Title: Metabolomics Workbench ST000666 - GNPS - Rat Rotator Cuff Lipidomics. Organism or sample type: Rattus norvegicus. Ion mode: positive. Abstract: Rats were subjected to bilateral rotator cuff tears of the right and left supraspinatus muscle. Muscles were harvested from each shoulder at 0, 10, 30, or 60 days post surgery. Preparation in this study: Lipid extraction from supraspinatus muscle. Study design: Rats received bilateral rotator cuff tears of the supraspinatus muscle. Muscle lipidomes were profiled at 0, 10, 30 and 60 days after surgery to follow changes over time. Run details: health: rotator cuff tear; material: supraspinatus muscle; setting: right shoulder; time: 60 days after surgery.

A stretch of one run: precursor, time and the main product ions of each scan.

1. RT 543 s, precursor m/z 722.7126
idx  Peak m/z  I
1  722.7073  1.000
2  720.3375  0.022
3  705.6049  0.043
4  664.6615  0.088
5  646.6474  0.556
6  628.6387  0.051
7  617.5492  0.236
8  603.5315  0.695
9  589.5165  0.127
10  575.5014  0.163
11  561.4865  0.029
12  549.4854  0.042
13  463.3755  0.022
14  451.3776  0.025
15  449.3609  0.166
16  437.3601  0.041
17  435.3461  0.085
18  425.3622  0.385
19  423.3460  0.929
20  421.3310  0.135
21  409.3310  0.103
22  407.3147  0.128
23  395.3145  0.021
24  282.2784  0.022
25  265.2517  0.028
26  264.2678  0.156
27  263.2372  0.029
28  59.0632  0.103

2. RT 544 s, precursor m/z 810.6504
idx  Peak m/z  I
1  808.0368  0.023
2  793.6328  0.051
3  760.5818  1.000
4  743.6168  0.022
5  627.5307  0.030
6  623.5004  0.048
7  621.4823  0.027
8  616.1745  0.356
9  599.5020  0.023
10  575.5070  0.023
11  573.4848  0.098
12  565.4835  0.028
13  551.5029  0.048
14  539.4070  0.030
15  537.4517  0.042
16  513.3920  0.033
17  491.4037  0.032
18  489.3924  0.131
19  465.3927  0.111
20  463.3770  0.046
21  184.0727  0.633

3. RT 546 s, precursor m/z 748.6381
idx  Peak m/z  I
1  748.6425  1.000
2  731.6122  0.033
3  629.5468  0.065
4  623.5033  0.394
5  615.5318  0.030
6  607.5023  0.020
7  601.5156  0.591
8  587.5001  0.030
9  575.5026  0.025
10  573.4892  0.068
11  561.4864  0.019
12  547.4685  0.014
13  489.3937  0.015
14  477.3919  0.067
15  463.3729  0.025
16  453.3893  0.012
17  451.3769  0.178
18  449.3602  0.111
19  435.3430  0.019
20  423.3469  0.013
21  421.3329  0.034
22  385.2727  0.083
23  364.2589  0.037
24  337.2743  0.022
25  263.2364  0.016
26  184.0719  0.029

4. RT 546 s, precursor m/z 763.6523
idx  Peak m/z  I
1  748.6447  1.000
2  748.5254  0.228
3  748.3605  0.021
4  731.6260  0.055
5  629.5444  0.097
6  623.5048  0.104
7  615.5323  0.032
8  601.5192  0.249
9  587.4968  0.037
10  576.4956  0.027
11  575.5008  0.051
12  573.4865  0.073
13  489.3959  0.022
14  477.3925  0.061
15  463.3696  0.031
16  453.3904  0.025
17  451.3769  0.186
18  449.3608  0.117
19  423.3466  0.033
20  421.3313  0.042
21  385.2722  0.075
22  364.2589  0.031
23  185.0768  0.042
24  184.0725  0.214
25  59.0631  0.085

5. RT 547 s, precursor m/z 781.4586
idx  Peak m/z  I
1  781.4578  0.555
2  763.6066  1.000
3  748.6411  0.140
4  748.5253  0.041
5  722.4805  0.044
6  629.5529  0.024
7  601.5178  0.032
8  598.4877  0.021
9  587.0480  0.127
10  550.4903  0.092
11  549.4879  0.051
12  522.4613  0.046
13  451.3784  0.028
14  407.4244  0.030
15  184.0725  0.089

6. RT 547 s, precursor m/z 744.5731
idx  Peak m/z  I
1  710.6273  1.000
2  603.5345  0.096
3  577.5172  0.722
4  549.4850  0.555
5  521.4513  0.049
6  465.3945  0.088
7  439.3775  0.268
8  437.3625  0.851
9  411.3458  0.462
10  409.3331  0.032
11  265.2515  0.034

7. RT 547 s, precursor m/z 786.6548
idx  Peak m/z  I
1  784.6401  0.583
2  784.5877  1.000
3  769.6328  0.203
4  744.6238  0.024
5  744.5613  0.060
6  710.6290  0.196
7  651.5317  0.043
8  623.4951  0.033
9  603.5278  0.063
10  599.5001  0.437
11  597.4835  0.044
12  577.5164  0.111
13  575.5004  0.033
14  573.4842  0.046
15  571.4721  0.025
16  549.4900  0.065
17  547.4740  0.066
18  545.4564  0.039
19  515.4058  0.040
20  493.4231  0.030
21  491.4097  0.068
22  489.3940  0.403
23  487.3782  0.047
24  483.3471  0.044
25  465.3935  0.053
26  440.3781  0.031
27  439.3766  0.251
28  437.3611  0.139
29  411.3487  0.044
30  337.2761  0.024
31  184.0726  0.681

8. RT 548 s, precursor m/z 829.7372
idx  Peak m/z  I
1  825.7646  0.022
2  825.6807  0.430
3  825.5930  0.046
4  825.5084  0.021
5  812.6316  0.023
6  812.0310  0.042
7  811.7188  0.151
8  793.6023  0.023
9  786.6536  0.574
10  786.5980  1.000
11  784.6395  0.090
12  784.5821  0.146
13  770.4728  0.022
14  769.6332  0.069
15  765.5494  0.025
16  618.0069  0.082
17  601.5380  0.021
18  601.5124  0.021
19  599.5027  0.211
20  597.4770  0.023
21  577.5144  0.032
22  575.4994  0.079
23  573.4874  0.468
24  551.5004  0.158
25  549.4879  0.043
26  547.4706  0.042
27  545.4581  0.036
28  499.4479  0.028
29  489.3953  0.120
30  439.3757  0.022
31  313.2750  0.045
32  261.2218  0.082
33  184.0724  0.228

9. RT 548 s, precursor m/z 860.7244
idx  Peak m/z  I
1  860.7307  1.000
2  843.7080  0.115
3  829.7238  0.540
4  829.5820  0.018
5  829.5529  0.012
6  825.6979  0.105
7  811.7126  0.031
8  786.6086  0.078
9  618.0016  0.017
10  615.4955  0.054
11  603.5320  0.021
12  601.5152  0.016
13  599.4947  0.011
14  589.4808  0.104
15  587.4667  0.141
16  575.5015  0.070
17  573.4880  0.113
18  571.4698  0.020
19  569.4573  0.018
20  563.4669  0.049
21  561.4510  0.044
22  551.5032  0.034
23  549.4872  0.141
24  547.4714  0.068
25  545.4542  0.012
26  515.4062  0.012
27  277.2181  0.016
28  261.2223  0.011
29  259.2073  0.013
30  184.0726  0.042

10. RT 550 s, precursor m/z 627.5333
idx  Peak m/z  I
1  627.5357  0.924
2  411.3461  0.489
3  411.2572  0.025
4  411.0479  0.151
5  217.0173  1.000

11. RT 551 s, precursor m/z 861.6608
idx  Peak m/z  I
1  844.7138  0.073
2  826.6995  0.035
3  812.6609  1.000
4  795.6531  0.052
5  751.6553  0.168
6  601.5181  0.024
7  599.5028  0.029
8  597.4924  0.025
9  590.4814  0.027
10  588.4698  0.070
11  587.4650  0.043
12  576.5047  0.063
13  575.5041  0.033
14  573.4867  0.037
15  564.4669  0.021
16  550.4896  0.035
17  549.4877  0.020
18  517.4247  0.025
19  515.4121  0.049
20  197.0794  0.031
21  195.0349  0.037
22  184.0726  0.051

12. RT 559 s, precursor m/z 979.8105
idx  Peak m/z  I
1  979.8041  1.000
2  953.7883  0.688
3  929.7885  0.206
4  59.0632  0.024

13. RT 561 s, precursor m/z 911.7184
idx  Peak m/z  I
1  911.7308  1.000
2  906.2595  0.458
3  905.8651  0.016
4  905.7859  0.558
5  897.7541  0.204
6  894.7455  0.012
7  843.6544  0.030
8  821.6459  0.043
9  793.6166  0.095
10  729.5594  0.017
11  615.4978  0.011
12  604.5409  0.012
13  576.5089  0.034
14  575.5034  0.023
15  429.0906  0.075
16  359.0309  0.015
17  355.0703  0.042
18  299.0633  0.015
19  197.0798  0.013

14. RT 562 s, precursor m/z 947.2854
idx  Peak m/z  I
1  947.2846  0.301
2  914.7743  1.000
3  897.7534  0.213
4  879.7401  0.027
5  641.5125  0.020
6  617.5139  0.226
7  615.4945  0.387
8  603.5323  0.065
9  601.5182  0.253
10  599.5059  0.026
11  595.4741  0.031
12  575.5065  0.044
13  59.0633  0.022

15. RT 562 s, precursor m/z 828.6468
idx  Peak m/z  I
1  811.6453  0.039
2  788.6744  1.000
3  771.6437  0.071
4  601.5163  0.208
5  599.5006  0.087
6  575.5024  0.071
7  573.4852  0.107
8  571.4700  0.029
9  549.4877  0.028
10  547.4706  0.087
11  545.4564  0.029
12  519.4399  0.024
13  517.4250  0.084
14  515.4070  0.044
15  493.4245  0.041
16  491.4077  0.195
17  489.3924  0.099
18  184.0723  0.026

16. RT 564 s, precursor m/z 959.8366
idx  Peak m/z  I
1  959.8320  0.646
2  955.8054  1.000
3  907.7943  0.025
4  817.6106  0.024

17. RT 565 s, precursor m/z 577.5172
idx  Peak m/z  I
1  577.5178  1.000
2  575.6969  0.020
3  575.6055  0.016
4  559.4150  0.047
5  545.3981  0.039
6  535.3783  0.558
7  517.3661  0.031
8  503.3514  0.017
9  495.3480  0.020
10  467.3147  0.047
11  441.2946  0.019
12  265.2525  0.016
13  263.1279  0.015
14  251.1267  0.017
15  239.2365  0.017
16  237.1116  0.044
17  231.2113  0.019
18  231.1006  0.020
19  219.1033  0.016
20  217.1939  0.018
21  211.0954  0.019
22  203.1781  0.021
23  197.0803  0.718
24  195.0998  0.015
25  189.1630  0.022
26  187.1476  0.015
27  181.0859  0.022
28  177.1632  0.021
29  175.1472  0.024
30  169.0853  0.015
31  163.1483  0.017
32  161.1321  0.021
33  151.0742  0.018
34  149.1321  0.029
35  147.1152  0.017
36  135.1158  0.019

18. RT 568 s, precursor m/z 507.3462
idx  Peak m/z  I
1  507.3462  0.628
2  489.3308  0.029
3  441.3001  0.904
4  423.2913  0.165
5  409.2777  0.119
6  399.2542  0.306
7  395.2961  0.059
8  387.2508  0.086
9  381.2438  0.075
10  367.2273  0.052
11  305.1794  0.029
12  299.1612  0.038
13  263.1297  0.044
14  259.1285  0.036
15  251.1293  0.056
16  237.1111  0.094
17  235.0938  0.038
18  233.1173  0.028
19  231.2090  0.028
20  231.0990  0.071
21  223.0979  0.066
22  219.1029  0.039
23  211.0945  0.043
24  209.0861  0.040
25  207.1008  0.029
26  203.1783  0.038
27  197.0799  1.000
28  195.1008  0.055
29  189.1625  0.054
30  182.0598  0.050
31  181.0864  0.043
32  177.1625  0.033
33  171.0804  0.028
34  169.0879  0.040
35  167.0694  0.033
36  154.0598  0.034

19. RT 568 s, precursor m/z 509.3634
idx  Peak m/z  I
1  509.3620  1.000
2  507.3454  0.231
3  491.3522  0.054
4  477.3404  0.037
5  450.9777  0.020
6  445.3055  0.023
7  441.2990  0.201
8  439.2859  0.020
9  427.2859  0.031
10  423.2863  0.028
11  399.2546  0.078
12  359.2261  0.022
13  345.2004  0.016
14  313.1741  0.017
15  299.2712  0.017
16  299.1609  0.024
17  263.1270  0.031
18  257.2268  0.027
19  245.1151  0.021
20  237.1141  0.041
21  233.1169  0.018
22  231.0984  0.036
23  219.1003  0.020
24  211.0947  0.023
25  203.1795  0.024
26  197.0798  0.738
27  195.1017  0.024
28  189.1634  0.018
29  181.0841  0.027
30  177.1636  0.036
31  175.1479  0.027
32  173.1322  0.017
33  163.1479  0.018
34  161.1348  0.018
35  151.0754  0.028
36  149.1310  0.022

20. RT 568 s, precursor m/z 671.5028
idx  Peak m/z  I
1  671.5034  1.000
2  659.6248  0.025
3  659.5002  0.821
4  653.4896  0.022
5  627.4684  0.029
6  545.5093  0.134
7  545.4050  0.022
8  523.3806  0.140
9  509.3611  0.082
10  507.3408  0.017
11  441.3002  0.038
12  339.3026  0.017
13  299.2744  0.018
14  237.1146  0.034
15  231.2093  0.021
16  223.0922  0.017
17  215.1776  0.019
18  197.0795  0.358
19  181.0864  0.019
20  163.1454  0.017

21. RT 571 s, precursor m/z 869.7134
idx  Peak m/z  I
1  869.7102  1.000
2  864.7252  0.379
3  852.7673  0.008
4  847.7358  0.033
5  847.6844  0.012
6  802.6883  0.010
7  647.5109  0.009
8  623.5004  0.024
9  621.4828  0.010
10  619.4705  0.009
11  599.5085  0.011
12  597.4915  0.010
13  593.5130  0.012
14  591.4992  0.182
15  578.5217  0.025
16  577.5208  0.053
17  575.5010  0.011
18  573.4855  0.012
19  567.4399  0.011
20  565.4830  0.027
21  563.4717  0.008
22  552.5023  0.015
23  551.5032  0.073
24  549.4890  0.029
25  547.4794  0.009
26  545.4558  0.012
27  543.4390  0.025
28  519.4374  0.072

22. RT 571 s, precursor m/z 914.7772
idx  Peak m/z  I
1  914.7678  1.000
2  911.8889  0.007
3  897.7561  0.095
4  897.6968  0.008
5  879.7461  0.070
6  870.7186  0.342
7  870.6164  0.009
8  869.7185  0.139
9  869.6388  0.013
10  864.7151  0.018
11  771.6144  0.007
12  669.4834  0.009
13  647.5031  0.009
14  641.5134  0.020
15  617.5144  0.084
16  615.4989  0.132
17  613.4818  0.036
18  603.5342  0.061
19  601.5199  0.112
20  599.5040  0.017
21  597.4883  0.017
22  595.4713  0.049
23  593.5104  0.008
24  593.4551  0.010
25  591.4966  0.013
26  577.5187  0.016
27  575.5010  0.008
28  569.4572  0.053
29  285.2417  0.008

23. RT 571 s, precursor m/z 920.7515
idx  Peak m/z  I
1  914.7646  1.000
2  897.7565  0.122
3  885.7844  0.064
4  879.7439  0.101
5  870.7156  0.095
6  870.6654  0.062
7  869.7214  0.040
8  869.6620  0.030
9  647.5068  0.023
10  641.5122  0.031
11  617.5110  0.177
12  615.4982  0.265
13  613.4839  0.054
14  603.5361  0.194
15  601.5178  0.230
16  599.5054  0.032
17  597.4906  0.035
18  595.4689  0.101
19  593.4625  0.023
20  577.5200  0.033
21  569.4557  0.083

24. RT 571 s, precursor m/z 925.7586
idx  Peak m/z  I
1  920.7401  1.000
2  914.7705  0.124
3  914.7188  0.058
4  885.7891  0.031
5  615.4936  0.026
6  603.5344  0.052
7  601.5163  0.032

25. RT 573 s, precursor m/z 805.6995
idx  Peak m/z  I
1  805.7014  1.000
2  790.6909  0.242
3  773.6649  0.028
4  746.4819  0.011
5  745.6020  0.006
6  622.4876  0.010
7  603.5433  0.010
8  601.5195  0.212
9  578.5211  0.020
10  577.5164  0.036
11  575.5050  0.034
12  573.4854  0.188
13  552.5035  0.006
14  549.4893  0.030
15  547.4714  0.133
16  545.4549  0.053
17  521.4521  0.007
18  519.4418  0.296
19  517.4260  0.017
20  493.4260  0.286
21  491.4083  0.197
22  311.2550  0.007
23  265.2542  0.007
24  263.2379  0.009
25  237.2224  0.007
26  59.0632  0.114

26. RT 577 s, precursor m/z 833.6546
idx  Peak m/z  I
1  833.6615  0.634
2  831.7173  1.000
3  831.5734  0.082
4  726.6599  0.140
5  726.5153  0.025
6  551.5020  0.040
7  453.3915  0.088
8  184.0738  0.021
9  59.0631  0.034

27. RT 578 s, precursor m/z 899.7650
idx  Peak m/z  I
1  899.7566  1.000
2  882.7506  0.006
3  866.7225  0.172
4  849.6967  0.029
5  831.6809  0.006
6  643.5247  0.013
7  623.5018  0.012
8  621.4836  0.021
9  619.5292  0.011
10  617.5107  0.076
11  615.4957  0.049
12  605.5471  0.033
13  603.5306  0.014
14  602.5195  0.012
15  601.5171  0.033
16  600.5067  0.008
17  599.4998  0.051
18  597.4839  0.007
19  595.4711  0.037
20  593.5092  0.015
21  589.4790  0.006
22  573.4873  0.012
23  571.4709  0.017
24  569.4558  0.039
25  567.4414  0.009
26  551.5053  0.007
27  547.4712  0.129
28  545.4525  0.053
29  337.2726  0.008
30  311.2580  0.009
31  285.2333  0.007
32  277.2163  0.013

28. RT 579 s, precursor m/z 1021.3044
idx  Peak m/z  I
1  1021.3056  0.328
2  980.2759  1.000
3  979.8054  0.115
4  916.7473  0.196
5  881.7616  0.025
6  617.5096  0.058
7  601.5182  0.021
8  599.5032  0.026
9  595.4695  0.022
10  571.4799  0.024
11  503.1074  0.083
12  429.0864  0.109
13  415.0379  0.022
14  359.0266  0.022
15  355.0692  0.067
16  299.0604  0.051
17  59.0636  0.021

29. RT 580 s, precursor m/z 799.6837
idx  Peak m/z  I
1  799.6793  1.000
2  781.6674  0.046
3  752.6762  0.879
4  752.5608  0.053
5  734.7335  0.031
6  619.5627  0.024
7  605.5451  0.029
8  605.0753  0.034
9  599.5056  0.035
10  591.5387  0.032
11  577.5168  0.166
12  571.4696  0.059
13  563.5044  0.051
14  551.5009  0.042
15  549.4890  0.028
16  545.4518  0.018
17  543.4426  0.024
18  537.4899  0.050
19  535.4742  0.034
20  523.4707  0.053
21  521.4556  0.027
22  509.4564  0.031
23  507.4422  0.059
24  495.4364  0.083
25  493.4294  0.054
26  481.4236  0.025
27  479.4086  0.228
28  467.4049  0.031
29  465.3872  0.044
30  453.3934  0.163
31  451.3763  0.059
32  437.3579  0.036
33  411.0457  0.073
34  261.2180  0.018
35  217.0170  0.048

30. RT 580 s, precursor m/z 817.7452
idx  Peak m/z  I
1  815.1224  0.086
2  800.6854  0.866
3  799.6772  0.152
4  782.6715  0.159
5  604.5389  0.058
6  602.5209  0.588
7  601.5179  0.427
8  600.5059  0.481
9  599.5030  0.351
10  578.5225  0.065
11  577.5181  0.046
12  576.5059  0.553
13  575.5027  0.444
14  574.4902  0.769
15  573.4869  0.553
16  572.4744  0.639
17  571.4708  0.509
18  550.4897  0.148
19  549.4865  0.114
20  548.4736  0.394
21  547.4714  0.333
22  546.4592  0.775
23  545.4557  0.673
24  544.4433  0.329
25  543.4415  0.286
26  522.4583  0.615
27  521.4557  0.588
28  520.4434  0.941
29  519.4404  1.000
30  518.4271  0.403
31  517.4239  0.345
32  339.2899  0.056
33  337.2729  0.091
34  311.2574  0.054
35  263.2365  0.057
36  261.2203  0.092
